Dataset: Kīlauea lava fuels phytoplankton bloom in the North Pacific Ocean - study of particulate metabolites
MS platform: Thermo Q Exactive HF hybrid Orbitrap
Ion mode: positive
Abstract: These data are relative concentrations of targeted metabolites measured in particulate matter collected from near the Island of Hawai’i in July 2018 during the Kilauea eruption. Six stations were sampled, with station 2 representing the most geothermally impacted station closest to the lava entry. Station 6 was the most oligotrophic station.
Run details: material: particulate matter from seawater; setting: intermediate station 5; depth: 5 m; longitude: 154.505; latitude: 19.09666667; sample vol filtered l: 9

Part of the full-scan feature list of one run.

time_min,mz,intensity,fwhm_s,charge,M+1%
5.18,636.3437,4.1e4,2,-,-
5.18,90.5074,3.8e4,11,-,-
5.18,216.0954,1.3e5,13,-,-
5.18,214.1152,4.5e4,14,-,-
5.18,214.0639,4.0e4,23,-,-
5.19,111.0920,2.2e5,3,-,-
5.19,209.0767,8.9e4,10,-,-
5.19,150.1026,8.2e4,2,-,-
5.19,113.1076,6.4e4,123,-,-
5.19,317.0910,5.4e4,10,-,-
5.19,340.0720,4.0e4,13,-,-
5.19,171.1015,3.4e4,2,-,-
5.19,102.0917,9.8e4,53,-,-
5.19,222.6062,4.9e4,2,-,-
5.19,190.0582,4.8e4,11,-,-
5.20,652.4117,5.1e4,4,-,-
5.21,156.9906,2.7e5,3,-,-
5.21,111.5378,4.4e4,8,-,-
5.23,141.9834,6.3e4,23,-,-
5.23,135.1016,3.8e4,40,-,-
5.23,94.5467,1.9e5,14,-,-
5.23,594.3515,5.7e4,2,-,-
5.23,111.5221,4.9e4,5,-,-
5.24,390.2486,4.3e4,7,-,-
5.25,172.9963,3.8e4,17,-,-
5.25,156.9906,2.6e5,2,-,-
5.25,222.1124,1.4e5,825,-,-
5.25,222.6060,4.9e4,8,-,-
5.26,216.0963,1.1e5,14,-,-
5.26,188.5633,2.6e5,1,-,-
5.26,120.0238,2.6e5,9,-,-
5.26,161.0961,4.4e4,9,-,-
5.27,109.0227,3.2e5,85,-,-
5.28,156.9906,2.4e5,3,-,-
5.28,102.0426,4.2e4,9,-,-
5.28,112.0375,3.7e4,29,-,-
5.29,188.5634,2.9e5,9,-,-
5.29,94.5462,1.5e5,12,-,-
5.29,666.3905,4.9e4,2,-,-
5.29,276.9840,5.0e4,2,-,-
